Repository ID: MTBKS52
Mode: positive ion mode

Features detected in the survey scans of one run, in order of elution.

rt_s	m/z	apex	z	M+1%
91	187.110	2.9e1	-	-
91	437.972	8.0e1	-	-
91	438.977	7.2e1	-	-
91	157.015	3.2e1	-	-
91	201.955	2.8e1	-	-
91	263.958	2.4e1	-	-
91	406.147	2.2e1	-	-
92	111.010	4.8e1	-	-
92	589.062	4.3e1	-	-
92	189.124	2.7e1	-	-
92	589.072	3.0e1	-	-
92	588.057	2.9e1	-	-
92	187.106	2.1e1	-	-
93	673.175	5.3e1	-	-
93	337.087	8.9e1	-	-
93	674.186	2.5e1	-	-
95	256.130	2.2e1	-	-
95	128.951	2.1e1	-	-
95	127.037	2.6e1	-	-
97	182.081	2.5e1	-	-
97	495.022	2.1e1	-	-
99	275.993	4.4e1	-	-
99	256.128	2.4e1	-	-
101	396.035	2.4e1	-	-
101	170.081	2.2e1	-	-
105	166.062	3.3e1	-	-
106	158.962	3.5e1	-	-
106	141.959	4.4e1	-	-
108	121.066	3.6e1	-	-
108	166.058	5.2e1	-	-
109	514.128	7.4e1	-	-
109	152.058	2.3e1	-	-
109	323.085	7.4e1	-	-
109	556.130	4.9e1	-	-
109	696.075	4.3e1	-	-
110	385.083	3.4e1	-	-
110	128.950	2.4e1	-	-
111	267.058	2.8e1	-	-
111	267.061	2.6e1	-	-
112	416.012	2.6e1	-	-
113	166.060	6.4e1	-	-
113	119.052	4.5e1	-	-
113	147.044	9.3e1	-	-
113	666.072	7.8e1	1	53
113	259.042	7.7e1	-	-
113	298.567	6.0e1	-	-
113	119.048	4.6e1	-	-
113	308.577	3.7e1	-	-
113	205.124	3.1e1	-	-
113	381.089	2.5e1	-	-
113	141.957	2.5e1	-	-
113	361.001	2.3e1	-	-
114	275.560	5.7e1	-	-
114	289.975	3.0e1	-	-
114	189.956	2.1e1	-	-
114	299.062	2.1e1	-	-
114	610.199	2.1e1	-	-
114	219.132	5.3e1	-	-
114	221.093	3.1e1	-	-
115	213.125	2.5e1	-	-
116	170.045	6.8e1	-	-
116	189.122	3.9e1	-	-
116	169.012	3.8e1	-	-
116	241.153	6.2e1	-	-
116	142.050	2.9e1	-	-
117	169.017	3.5e1	-	-
118	474.214	3.1e1	-	-
118	260.162	6.9e1	-	-
118	133.107	5.7e1	-	-
119	588.109	5.0e1	-	-
119	290.085	2.1e1	-	-
119	121.065	3.2e1	1	12
120	247.129	4.1e1	-	-
120	916.310	2.8e1	-	-
120	219.132	5.1e1	-	-
120	307.081	3.9e1	-	-
121	237.085	3.3e1	-	-
122	233.148	5.5e1	-	-
122	116.072	4.1e1	-	-
122	258.145	3.2e1	-	-
123	474.219	4.6e1	-	-
123	516.234	3.8e1	-	-
123	133.106	9.1e1	-	-
124	186.076	2.6e1	-	-
124	137.050	2.5e1	-	-
127	347.113	4.3e1	-	-
127	184.060	5.0e1	-	-
127	246.143	2.4e1	-	-
127	288.201	2.4e1	-	-
130	422.108	2.3e1	-	-
130	141.961	3.3e1	-	-
131	478.107	5.4e1	1	29
131	262.144	2.1e1	-	-
132	221.093	5.2e1	-	-
132	203.081	6.5e1	-	-
132	481.104	6.4e1	-	-
133	568.132	6.2e1	-	-
133	128.953	3.2e1	-	-
133	304.144	2.2e1	-	-
134	150.053	2.9e1	-	-
134	173.079	2.8e1	-	-
136	206.102	3.5e1	-	-
136	160.076	8.8e1	-	-
136	296.123	5.4e1	-	-
136	491.192	2.9e1	-	-
136	489.244	2.8e1	-	-
138	282.123	3.2e1	-	-
139	189.122	8.9e1	-	-
139	325.088	2.3e1	-	-
141	283.129	6.1e1	-	-
141	141.960	3.8e1	-	-
142	296.123	2.1e1	-	-
144	217.155	8.6e1	-	-
144	215.139	3.8e1	-	-
145	179.052	2.2e1	-	-
145	328.196	4.3e1	-	-
145	535.125	3.3e1	-	-
146	186.960	2.3e1	-	-
147	169.052	3.2e1	-	-
147	113.964	4.8e1	-	-
148	281.111	3.0e1	-	-
149	130.969	4.1e1	-	-
150	128.951	4.2e1	-	-
150	116.070	3.5e1	-	-
151	376.175	2.3e1	-	-
153	107.049	5.3e1	-	-
155	219.140	2.8e1	-	-
155	137.060	5.7e1	-	-
155	379.158	5.7e1	-	-
156	311.123	5.6e1	-	-
156	338.100	3.6e1	-	-
156	452.168	2.3e1	-	-
157	206.046	2.1e1	-	-
158	130.967	4.5e1	-	-
158	221.086	2.7e1	-	-
159	169.050	3.5e1	-	-
159	137.024	3.4e1	-	-
159	422.159	2.5e1	-	-
159	370.000	7.9e1	-	-
159	217.106	7.3e1	-	-
159	155.034	6.7e1	-	-
160	120.081	7.2e1	-	-
160	249.127	6.2e1	-	-
160	382.163	4.1e1	-	-
160	157.138	2.4e1	-	-
160	355.097	3.8e1	-	-
161	123.043	2.6e1	-	-
162	202.107	7.1e1	-	-
163	404.149	8.0e1	-	-
163	308.089	6.9e1	-	-
163	111.021	2.1e1	-	-
163	128.949	3.4e1	-	-
163	422.165	2.5e1	-	-
164	201.124	4.8e1	-	-
164	173.130	4.2e1	-	-
164	132.100	2.2e1	-	-
165	319.138	2.3e1	-	-
166	246.145	7.6e1	-	-
166	158.081	2.5e1	-	-
167	322.212	8.2e1	-	-
167	516.229	8.1e1	-	-
167	242.151	4.5e1	-	-
167	159.029	4.3e1	-	-
167	331.004	2.8e1	-	-
167	260.159	7.8e1	-	-
167	171.114	2.6e1	-	-
167	517.239	2.2e1	-	-
168	113.963	4.4e1	-	-
168	120.081	2.4e1	-	-
169	158.962	7.0e1	-	-
170	346.197	2.4e1	-	-
171	132.101	4.9e1	-	-
173	816.401	4.4e1	1	30
174	128.952	3.7e1	-	-
174	231.167	5.2e1	-	-
174	347.190	2.5e1	-	-
175	363.164	9.1e1	-	-
175	363.159	7.2e1	-	-
175	664.302	2.6e1	-	-
176	247.131	4.4e1	-	-
176	111.020	2.2e1	-	-
176	243.134	9.3e1	-	-
176	135.101	2.7e1	-	-
177	168.066	2.7e1	-	-
178	229.152	4.3e1	-	-
178	332.219	3.8e1	-	-
178	359.223	2.9e1	-	-
179	113.964	5.3e1	-	-
179	186.959	2.5e1	-	-
181	128.953	4.1e1	-	-
181	130.968	4.6e1	-	-
181	141.961	3.7e1	-	-
182	298.099	8.5e1	-	-
182	261.128	2.5e1	-	-
184	206.041	3.5e1	-	-
186	757.159	3.3e1	-	-
187	757.181	4.3e1	1	58
187	157.084	2.5e1	-	-
188	265.157	7.9e1	-	-
189	886.223	4.2e1	-	-
